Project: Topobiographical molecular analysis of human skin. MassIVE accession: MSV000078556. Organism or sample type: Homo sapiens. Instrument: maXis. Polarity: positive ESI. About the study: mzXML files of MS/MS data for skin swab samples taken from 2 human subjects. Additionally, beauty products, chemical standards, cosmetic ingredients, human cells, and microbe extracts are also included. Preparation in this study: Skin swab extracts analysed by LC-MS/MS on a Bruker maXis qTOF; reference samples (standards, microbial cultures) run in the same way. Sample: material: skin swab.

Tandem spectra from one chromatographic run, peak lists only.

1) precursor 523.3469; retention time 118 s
110.070 11
116.068 12
126.064 12
129.055 10
129.102 100
130.108 20
155.083 11
184.077 9
197.094 14
211.772 9
226.154 67
243.048 10
244.165 14
270.091 9
275.097 9
341.217 15
368.139 10
374.927 10
392.109 9
408.217 30
433.214 9
508.901 9

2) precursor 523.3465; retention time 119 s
115.040 21
116.074 21
129.102 100
141.104 32
155.084 65
164.964 24
226.156 82
227.160 34
238.992 23
267.129 22
291.086 26
303.085 29
320.190 23
337.105 62
341.220 37
408.219 31
435.131 42
477.053 23
480.490 24
489.484 22
515.606 31
521.235 25

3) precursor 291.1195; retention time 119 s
95.050 9
103.050 7
111.040 9
115.054 6
119.049 14
120.083 7
123.044 59
127.036 5
129.076 5
139.039 100
143.048 7
147.043 13
148.047 6
161.058 9
165.054 37
169.053 8
181.050 12
207.066 17
249.070 6
273.079 8
283.139 7
289.127 7

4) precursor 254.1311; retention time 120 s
91.056 17
92.057 8
93.073 8
105.070 12
109.061 11
109.101 9
115.081 9
119.047 35
122.084 9
123.040 8
136.075 100
137.059 10
137.076 22
147.039 8
147.116 9
153.165 11
165.053 19
166.062 8
208.097 84
209.099 28
225.044 10
239.001 12

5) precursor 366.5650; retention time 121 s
110.073 66
126.057 38
129.102 89
149.061 38
181.114 43
194.033 49
195.061 40
209.084 40
223.093 54
237.135 38
238.154 49
252.130 52
271.142 52
277.112 69
280.127 38
285.157 40
291.086 63
298.137 100
335.701 40
360.183 40
360.849 57
363.197 63

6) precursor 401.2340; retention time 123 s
105.032 11
110.070 7
113.075 6
143.000 6
190.114 9
212.090 100
213.093 14
221.106 7
231.049 6
254.107 7
270.117 6
275.110 6
301.097 6
309.074 6
310.157 8
328.098 6
339.182 6
350.680 6
358.095 6
381.108 6
394.187 6
399.140 6

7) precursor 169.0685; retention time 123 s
93.033 10
97.029 6
98.036 5
98.978 5
101.100 6
109.029 21
109.105 5
111.007 29
111.047 5
113.044 5
123.084 5
125.060 14
126.030 28
127.036 5
134.063 5
138.043 7
141.054 100
142.031 5
142.057 12
150.063 6
152.060 5
153.089 6

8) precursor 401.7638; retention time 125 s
116.066 55
149.059 53
171.100 100
197.129 64
215.135 53
225.068 55
240.137 62
258.113 53
273.119 62
299.103 62
327.105 70
328.207 64
330.208 55
356.187 60
356.442 64
356.697 64
359.180 57
360.938 60
375.862 72
384.290 55
395.475 64
400.216 100

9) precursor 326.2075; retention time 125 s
109.037 16
116.075 20
125.093 18
129.101 27
130.065 18
189.148 19
199.109 23
209.070 17
209.096 21
251.093 41
252.102 16
253.119 18
257.130 16
265.149 16
266.158 16
280.165 100
281.150 16
285.272 36
288.105 21
289.190 21
307.187 21
308.152 17

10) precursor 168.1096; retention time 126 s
95.048 4
103.042 4
109.028 4
110.042 4
112.045 4
114.983 4
117.089 12
120.085 4
121.051 6
123.042 4
123.078 4
124.957 4
125.060 4
127.035 3
129.027 4
131.107 13
132.063 4
141.058 5
148.078 4
149.117 100
150.120 11
151.120 4

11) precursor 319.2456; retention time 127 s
112.971 2
115.049 2
126.827 2
133.059 2
144.081 2
146.076 2
151.062 2
152.030 2
161.057 2
170.882 2
171.098 100
172.102 12
173.100 2
186.032 2
187.104 3
190.079 2
205.094 2
226.065 2
230.101 2
232.144 2
239.090 2
316.688 2

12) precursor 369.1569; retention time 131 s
95.011 40
105.034 44
116.068 42
127.145 48
129.101 42
142.067 44
170.997 42
171.095 68
182.082 52
185.085 82
223.098 50
224.100 48
239.173 46
256.009 42
300.045 44
317.092 52
319.181 52
325.112 44
325.180 88
339.064 46
366.148 48
367.172 100

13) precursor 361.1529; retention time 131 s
105.034 38
106.039 11
125.060 16
132.100 36
153.052 10
163.076 98
164.080 20
181.049 100
182.051 17
182.076 15
183.114 13
185.083 21
201.124 22
212.001 10
234.997 10
261.141 12
270.189 11
291.090 14
322.861 12
326.103 15
343.103 49
359.142 11

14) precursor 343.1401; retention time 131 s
95.047 11
105.033 51
129.098 9
145.100 9
154.062 20
155.066 9
155.120 9
159.113 9
163.075 100
164.077 13
165.082 16
170.062 11
171.064 9
172.078 9
181.050 13
185.081 47
185.117 9
200.137 10
201.123 14
214.121 14
228.135 10
278.162 10

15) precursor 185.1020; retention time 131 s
95.011 4
95.051 5
97.968 8
99.044 7
109.066 6
110.036 8
110.949 4
111.044 9
123.043 9
125.060 30
126.064 5
126.091 4
139.019 4
139.039 8
140.047 5
141.959 6
150.019 5
153.054 100
154.062 58
155.069 8
165.095 6
170.057 15

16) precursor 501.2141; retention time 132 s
98.976 76
110.074 76
134.040 68
154.061 71
167.085 76
185.083 100
261.080 68
269.115 74
283.131 74
289.196 71
299.161 74
358.103 74
368.235 68
382.133 68
412.236 85
461.539 74
462.706 76
465.512 68
470.036 85
483.153 71
498.668 71
499.148 76

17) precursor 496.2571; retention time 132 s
98.975 7
109.026 7
110.038 7
125.064 13
127.038 7
153.055 16
170.053 11
185.080 100
186.084 13
204.982 7
216.161 10
227.092 12
245.108 7
259.079 7
273.171 9
281.103 9
293.107 9
347.132 9
357.091 8
357.219 8
364.161 12
442.898 8

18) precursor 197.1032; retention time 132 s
91.053 4
108.022 16
110.037 4
119.085 4
121.050 6
123.041 5
125.059 33
135.083 4
137.101 4
140.048 5
141.028 4
141.054 4
142.003 5
151.040 100
152.040 8
152.079 4
153.045 4
163.076 4
163.906 5
167.073 4
179.069 48
195.150 4

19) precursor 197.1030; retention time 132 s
95.049 8
105.035 8
105.070 4
108.022 9
110.036 6
123.079 7
125.060 33
126.064 7
137.061 5
139.077 4
151.039 100
151.075 11
152.043 12
153.091 8
166.049 4
167.067 6
179.070 62
180.073 8
181.086 19
185.082 4
195.062 6
195.099 5

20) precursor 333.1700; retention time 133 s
94.043 8
105.033 9
118.065 13
122.036 14
123.045 14
137.060 86
138.063 7
142.067 6
146.060 13
149.059 40
159.092 7
167.070 100
168.074 7
188.069 57
189.073 7
196.057 6
205.095 31
206.098 6
288.101 7
303.121 10
304.121 6
317.113 7

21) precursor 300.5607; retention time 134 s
115.124 21
129.101 70
143.117 100
171.110 79
172.114 25
185.126 33
186.126 19
187.125 29
195.067 28
204.143 30
211.077 27
221.224 24
224.177 30
228.131 20
243.094 24
257.244 52
259.073 20
263.127 19
268.069 20
271.097 25
276.854 25
294.110 20

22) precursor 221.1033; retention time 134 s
95.051 47
105.037 100
107.081 68
111.062 50
116.054 50
123.084 47
130.081 50
133.014 83
141.087 47
143.102 47
144.084 47
147.107 53
149.052 55
152.914 47
175.074 50
177.087 50
178.995 50
179.049 60
185.076 62
201.047 47
210.069 72
215.026 47

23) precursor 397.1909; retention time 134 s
110.070 5
129.100 9
167.071 23
171.098 6
209.026 6
209.079 100
210.080 19
215.069 5
223.136 6
233.083 5
234.081 6
239.072 5
241.087 6
259.066 6
268.065 5
287.182 7
333.134 7
335.111 6
345.139 12
346.138 7
383.149 6
394.205 9

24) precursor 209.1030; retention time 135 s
105.033 46
119.087 25
121.030 23
133.026 31
135.044 28
136.011 25
136.046 29
139.040 28
149.056 37
151.044 26
163.076 28
166.115 28
178.061 100
181.083 48
181.116 28
189.088 24
191.111 25
193.049 34
193.084 46
194.059 69
195.059 25
195.081 25

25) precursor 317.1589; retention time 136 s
105.034 31
123.041 18
149.060 100
150.063 16
153.053 14
166.065 14
178.063 33
179.037 20
182.060 15
185.078 18
194.056 46
195.061 14
197.082 75
209.080 73
210.087 14
219.130 15
227.091 53
251.090 23
253.107 15
263.091 53
281.105 68
282.106 15

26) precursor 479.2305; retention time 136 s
115.036 19
133.047 17
152.049 13
153.050 29
163.036 14
166.063 12
167.069 13
182.058 36
185.081 46
192.084 14
194.059 31
197.078 24
209.080 69
210.084 18
221.078 18
227.091 87
251.092 27
281.102 100
282.103 13
299.114 28
311.110 31
317.122 17

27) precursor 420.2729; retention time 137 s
102.056 16
116.036 18
129.102 19
134.044 100
139.040 17
227.070 33
228.136 26
233.081 18
245.078 32
246.076 18
251.130 18
257.137 75
258.137 30
263.084 31
291.083 63
299.208 25
366.871 25
375.880 42
376.220 46
382.212 20
414.221 80
418.213 17

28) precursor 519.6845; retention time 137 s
129.102 100
134.046 37
152.151 40
155.116 49
186.121 45
187.073 77
195.106 49
200.137 45
223.142 63
245.078 75
251.122 89
285.160 42
298.175 39
301.154 49
328.206 46
337.091 52
414.235 41
428.260 35
510.495 49
513.672 45
515.336 36
518.176 37

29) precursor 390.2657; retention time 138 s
116.035 15
129.101 25
134.045 100
150.106 12
155.117 14
186.124 16
187.121 19
227.068 15
228.140 12
245.077 35
253.895 13
263.086 13
299.206 14
301.152 20
356.227 19
370.206 17
380.970 14
381.214 22

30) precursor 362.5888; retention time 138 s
102.054 10
105.033 44
110.073 12
114.106 17
123.042 19
129.102 31
141.101 10
143.118 78
144.121 15
163.076 100
171.112 97
172.075 10
186.121 17
210.117 11
213.157 17
244.088 10
250.084 12
265.185 11
339.212 13
343.148 14
344.188 16
357.200 11

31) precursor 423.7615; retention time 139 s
129.103 25
132.101 46
197.100 15
212.091 20
247.130 100
248.132 20
269.082 20
272.124 18
283.138 23
286.139 15
301.144 29
335.158 19
358.164 40
358.669 20
372.182 35
373.191 17
376.173 41
377.170 15
401.715 18
414.705 31
415.208 18
422.176 18

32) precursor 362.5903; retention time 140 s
105.034 35
129.101 23
133.101 17
143.119 16
146.038 17
148.094 17
163.075 100
164.078 43
185.164 19
213.082 16
222.080 17
227.101 16
243.134 33
306.086 16
341.122 16
342.110 17
342.203 17
343.157 55
351.813 18
355.440 16
356.198 20
360.209 57

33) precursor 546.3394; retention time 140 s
132.102 15
143.117 25
171.113 36
182.050 14
199.081 12
201.120 16
217.077 12
245.074 13
247.122 15
300.156 70
301.154 12
337.102 52
338.106 11
358.163 31
365.130 13
376.171 100
377.175 24
378.178 13
415.181 60
429.194 13
500.273 14
528.264 33

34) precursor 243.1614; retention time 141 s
106.063 4
120.081 4
125.057 4
129.065 7
130.047 4
131.856 4
132.102 100
133.107 11
134.110 7
141.065 7
144.102 6
153.088 10
167.026 4
175.111 4
191.058 4
197.129 99
198.132 12
211.136 11
217.077 4
225.121 6
227.140 4
241.140 13

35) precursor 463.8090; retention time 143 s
159.094 6
202.087 6
203.092 5
204.075 5
207.097 5
209.079 7
257.139 4
258.077 4
275.101 18
276.104 8
277.097 5
279.119 100
279.164 5
280.123 18
281.134 10
337.153 4
361.199 7
397.451 3
421.749 4
425.666 4
426.442 4
461.881 4

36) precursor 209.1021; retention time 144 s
90.967 16
93.069 27
95.084 57
105.034 19
105.069 16
109.064 36
121.100 43
123.080 57
133.064 26
147.079 20
149.059 100
149.096 80
161.132 29
164.112 17
168.077 20
169.121 26
179.138 22
185.130 16
189.125 50
193.122 29
207.098 39
207.138 77

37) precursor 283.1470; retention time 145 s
97.023 11
106.067 10
119.091 10
125.097 20
139.110 16
141.059 14
149.061 13
193.055 13
193.085 15
205.087 10
209.047 12
209.073 10
212.146 10
221.125 10
223.091 11
237.151 13
251.051 10
265.108 16
265.141 14
277.165 11
281.135 75
283.150 100

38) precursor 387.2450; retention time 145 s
95.084 9
113.058 17
133.085 25
134.044 11
134.091 10
145.095 7
149.099 12
163.112 12
177.111 22
189.129 9
195.073 7
207.137 45
221.138 13
239.143 9
283.167 11
327.198 14
338.190 7
342.217 8
371.226 100
372.228 29
382.715 8
385.222 10

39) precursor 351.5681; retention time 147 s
101.069 46
110.071 100
129.064 52
129.100 66
166.064 40
181.109 39
187.111 64
226.116 51
233.160 48
237.129 55
241.105 37
253.096 55
263.114 40
306.103 48
317.187 37
333.220 36
336.193 48
343.373 48
349.157 61
349.186 61

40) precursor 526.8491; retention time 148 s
110.074 26
129.065 23
143.115 41
253.096 50
254.093 29
267.157 100
281.132 38
282.148 29
283.122 31
283.152 92
284.156 27
337.104 41
366.141 45
412.874 28
413.214 45
441.694 27
465.675 26
471.257 24
477.267 43
518.611 30
525.290 29
525.346 26

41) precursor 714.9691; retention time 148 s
120.085 64
171.111 67
245.080 82
249.115 89
263.089 60
299.169 58
335.031 64
356.735 64
467.184 82
468.192 100
518.274 87
565.345 60
584.861 60
598.723 58
611.312 58
629.821 93
630.819 60
657.855 60
670.397 73
711.872 64
713.190 64
713.351 84

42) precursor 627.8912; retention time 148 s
110.069 63
129.103 34
187.106 28
237.128 46
253.092 55
265.143 91
283.152 100
333.684 27
352.162 59
366.138 30
390.221 33
411.708 89
412.201 28
447.244 35
447.746 26
458.222 38
480.221 60
481.214 43
518.618 27
551.302 28
577.274 25
595.282 44

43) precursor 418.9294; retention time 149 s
106.050 66
107.053 27
110.070 100
129.102 35
137.022 31
181.104 26
186.032 24
187.106 28
221.076 79
237.138 29
253.092 44
254.094 24
334.151 25
337.199 27
365.187 33
383.866 53
384.204 47
412.881 78
413.211 98
413.880 32
416.203 33
417.239 40

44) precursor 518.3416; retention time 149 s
129.103 100
132.100 34
243.157 31
253.088 32
271.118 30
283.147 30
291.119 34
303.091 45
307.106 47
311.189 31
328.236 46
334.155 40
352.160 41
356.231 34
392.147 38
407.125 31
426.052 34
477.046 36
498.496 31
508.243 32
510.003 36
513.451 39

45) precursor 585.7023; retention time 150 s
106.048 36
110.070 50
126.054 30
129.102 97
159.112 28
171.076 33
181.058 27
186.123 79
187.108 34
189.089 69
199.071 50
201.124 31
203.064 33
217.080 48
221.077 35
244.126 42
253.093 79
298.144 41
480.215 38
481.738 100
540.310 29
579.961 41

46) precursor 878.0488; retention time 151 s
229.116 53
287.180 48
298.140 85
443.266 43
517.798 45
551.122 55
586.303 45
629.227 45
652.829 57
653.327 48
661.847 100
711.366 48
711.873 63
753.917 68
758.916 70
768.412 78
804.445 50
813.867 55
817.553 55
825.425 53
826.432 55
868.933 92

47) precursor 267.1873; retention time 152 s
91.053 40
131.049 46
133.048 46
135.083 39
139.038 40
141.111 51
143.033 39
150.051 42
177.050 40
191.107 72
191.133 46
193.161 46
195.131 53
196.099 39
209.047 42
209.116 40
212.085 40
226.017 44
250.083 49
250.158 47
265.109 53
265.138 100

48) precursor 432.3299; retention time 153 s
127.073 2
133.087 33
175.093 2
177.113 21
178.115 3
219.118 2
221.139 12
222.140 3
231.119 2
239.151 2
265.166 7
266.167 2
271.101 3
277.122 2
303.084 2
309.189 5
327.202 4
353.212 2
371.229 5
372.233 5
415.253 100
416.256 21

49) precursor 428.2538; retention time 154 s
102.050 19
134.050 18
144.026 19
147.046 21
149.057 19
184.070 32
217.092 19
226.105 100
243.095 21
251.127 21
265.160 23
271.092 20
278.090 19
281.138 19
303.157 23
309.207 20
346.071 19
376.233 20
378.222 20
408.209 19
415.249 30
419.694 20

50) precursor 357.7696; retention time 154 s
100.938 8
105.033 18
112.072 7
112.091 7
116.071 7
129.101 11
163.074 100
171.116 25
173.086 7
175.144 7
186.122 9
193.103 7
195.028 9
229.126 13
243.138 10
245.195 7
250.098 8
260.130 9
290.110 8
340.197 7
343.153 29
355.278 9

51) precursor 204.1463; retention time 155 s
102.055 5
107.085 3
121.013 3
132.103 7
133.104 6
141.024 3
143.107 20
144.055 3
144.107 6
149.095 3
152.977 3
158.117 100
159.120 10
160.126 8
160.989 3
169.094 3
186.113 5
187.121 3
189.098 3
191.056 4
202.180 12

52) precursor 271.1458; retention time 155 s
105.066 34
110.067 32
119.026 32
119.043 34
119.082 37
120.087 34
123.044 35
149.095 35
151.056 32
153.067 60
157.065 37
179.072 40
187.113 37
190.095 38
199.008 37
200.058 100
211.078 43
215.154 43
239.060 38
241.087 45
253.100 35
269.153 38

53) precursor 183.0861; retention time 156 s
95.048 34
97.026 4
97.965 6
110.036 5
121.103 4
123.044 100
123.078 5
124.046 8
125.024 10
125.059 9
139.108 4
140.047 33
141.049 5
153.055 39
154.062 13
155.071 57
156.071 11
165.090 5
169.049 4
170.056 26
172.062 4
181.048 5

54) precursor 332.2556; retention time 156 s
97.064 5
105.032 16
106.037 8
109.066 5
130.065 6
132.100 6
136.083 6
149.032 5
149.059 100
150.063 17
173.128 42
174.131 6
175.129 5
185.095 5
201.125 16
202.127 16
211.067 5
245.185 12
246.189 5
252.102 6
289.098 5
313.237 5

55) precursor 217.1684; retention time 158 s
95.085 29
97.102 100
98.978 30
107.088 79
125.094 55
127.004 34
128.061 41
130.967 30
131.106 32
136.027 35
137.097 30
141.091 50
143.108 49
149.049 31
154.039 31
155.036 31
163.037 30
183.066 31
183.102 46
183.896 34
185.121 42
215.138 51

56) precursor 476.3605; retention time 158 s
131.071 2
133.085 23
134.094 2
177.112 22
178.114 3
219.116 2
221.136 9
265.165 10
279.142 2
283.170 3
297.147 3
309.187 6
327.206 3
353.217 6
371.225 6
391.119 2
415.253 5
416.265 2
459.279 100
460.281 18
461.285 4
462.291 2

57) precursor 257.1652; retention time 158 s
97.099 33
111.086 37
115.057 33
117.049 58
121.102 34
123.086 39
135.081 37
142.093 64
143.071 37
144.062 33
147.039 45
157.131 36
160.045 34
163.075 100
199.100 66
200.103 34
204.080 36
228.102 39
233.036 36
241.139 37
241.186 37
255.118 60

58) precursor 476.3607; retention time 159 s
133.085 22
177.112 25
178.115 5
195.020 4
215.119 3
221.139 9
263.098 4
265.168 4
267.159 12
279.139 8
280.148 6
297.147 10
309.189 4
320.099 8
327.197 4
337.104 4
353.215 5
371.226 9
415.253 8
459.280 100
460.285 33
461.283 11

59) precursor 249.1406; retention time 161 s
115.055 62
116.063 26
128.063 39
129.068 52
141.069 48
142.080 23
143.047 27
144.056 27
145.066 30
157.061 29
158.069 25
159.080 56
160.050 28
161.060 32
187.075 100
189.090 53
199.074 22
204.078 32
216.080 22
219.100 44
221.119 47
231.101 38

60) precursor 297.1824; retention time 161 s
105.033 18
107.049 18
115.054 21
121.063 15
123.051 13
129.071 16
131.047 34
152.060 14
153.076 13
156.094 13
161.095 13
211.074 76
212.079 22
223.078 17
225.091 35
237.090 49
257.245 18
258.078 15
267.087 31
279.139 100
280.137 15
295.150 38

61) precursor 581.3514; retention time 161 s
147.113 38
159.076 56
181.048 41
187.070 67
204.132 80
205.137 34
245.078 99
249.110 50
265.143 74
267.121 38
267.153 100
286.136 35
303.204 52
337.103 72
344.146 67
358.160 39
365.134 47
390.233 49
417.158 93
418.164 35
488.248 53
530.198 34

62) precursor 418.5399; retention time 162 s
129.102 89
130.106 23
132.101 100
141.101 22
182.135 20
183.110 25
186.124 85
197.162 30
223.143 29
247.129 58
285.153 41
290.161 29
299.205 23
344.195 30
397.979 31
402.237 49
402.486 27
402.737 54
412.774 23
413.251 24
413.988 62
414.249 56

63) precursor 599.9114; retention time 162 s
145.066 10
188.080 10
223.106 11
249.112 100
251.117 15
267.121 70
268.120 13
283.150 19
307.203 10
337.110 16
344.195 11
365.136 18
369.212 10
369.713 11
373.115 12
394.234 10
423.201 13
424.211 10
467.238 10
535.889 10
592.320 11
597.507 10
